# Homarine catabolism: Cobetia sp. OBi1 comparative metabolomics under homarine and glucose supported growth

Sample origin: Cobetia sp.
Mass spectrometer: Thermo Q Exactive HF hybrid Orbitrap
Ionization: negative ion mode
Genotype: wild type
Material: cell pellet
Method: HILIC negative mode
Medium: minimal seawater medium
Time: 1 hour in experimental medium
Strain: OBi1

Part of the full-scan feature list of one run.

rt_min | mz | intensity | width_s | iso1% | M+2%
7.73 | 91.039 | 4.6e4 | 22 | - | -
7.73 | 80.930 | 4.3e4 | 16 | - | -
7.73 | 143.034 | 3.4e4 | 8 | - | -
7.75 | 256.879 | 1.4e5 | 65 | - | -
7.75 | 212.016 | 6.4e4 | 25 | - | -
7.75 | 225.972 | 4.3e4 | 21 | - | -
7.76 | 392.820 | 1.5e5 | 31 | - | -
7.76 | 158.844 | 1.3e5 | 24 | - | -
7.76 | 390.822 | 8.6e4 | 44 | - | -
7.76 | 212.134 | 7.0e4 | 14 | - | -
7.76 | 207.899 | 4.9e4 | 16 | - | -
7.76 | 345.878 | 4.2e4 | 8 | - | -
7.76 | 376.867 | 3.9e4 | 34 | - | -
7.76 | 84.019 | 3.8e4 | 12 | - | -
7.76 | 139.975 | 3.0e4 | 10 | - | -
7.78 | 218.896 | 2.6e5 | 40 | - | -
7.78 | 160.842 | 2.5e5 | 27 | - | -
7.78 | 171.847 | 1.2e5 | 57 | - | -
7.80 | 179.844 | 5.3e4 | 39 | - | -
7.82 | 220.894 | 1.4e5 | 45 | - | -
7.82 | 216.898 | 1.3e5 | 43 | - | -
7.82 | 227.107 | 6.4e4 | 80 | - | -
7.82 | 231.934 | 5.0e4 | 16 | - | -
7.82 | 296.689 | 4.8e4 | 33 | - | -
7.82 | 105.018 | 3.8e4 | 5 | - | -
7.84 | 222.765 | 2.3e5 | 42 | - | -
7.84 | 174.906 | 2.1e5 | 46 | - | -
7.84 | 61.115 | 1.7e5 | 28 | - | -
7.84 | 301.889 | 6.9e4 | 30 | - | -
7.84 | 211.277 | 6.6e4 | 22 | - | -
7.84 | 212.877 | 6.0e4 | 15 | - | -
7.84 | 303.887 | 5.9e4 | 48 | - | -
7.84 | 80.929 | 5.7e4 | 30 | - | -
7.84 | 227.111 | 5.2e4 | 7 | - | -
7.84 | 78.931 | 4.6e4 | 32 | - | -
7.84 | 188.093 | 4.5e4 | 6 | - | -
7.84 | 159.011 | 4.3e4 | 22 | - | -
7.84 | 103.998 | 3.7e4 | 14 | - | -
7.85 | 255.882 | 2.4e5 | 66 | - | -
7.85 | 214.080 | 2.3e5 | 22 | - | -
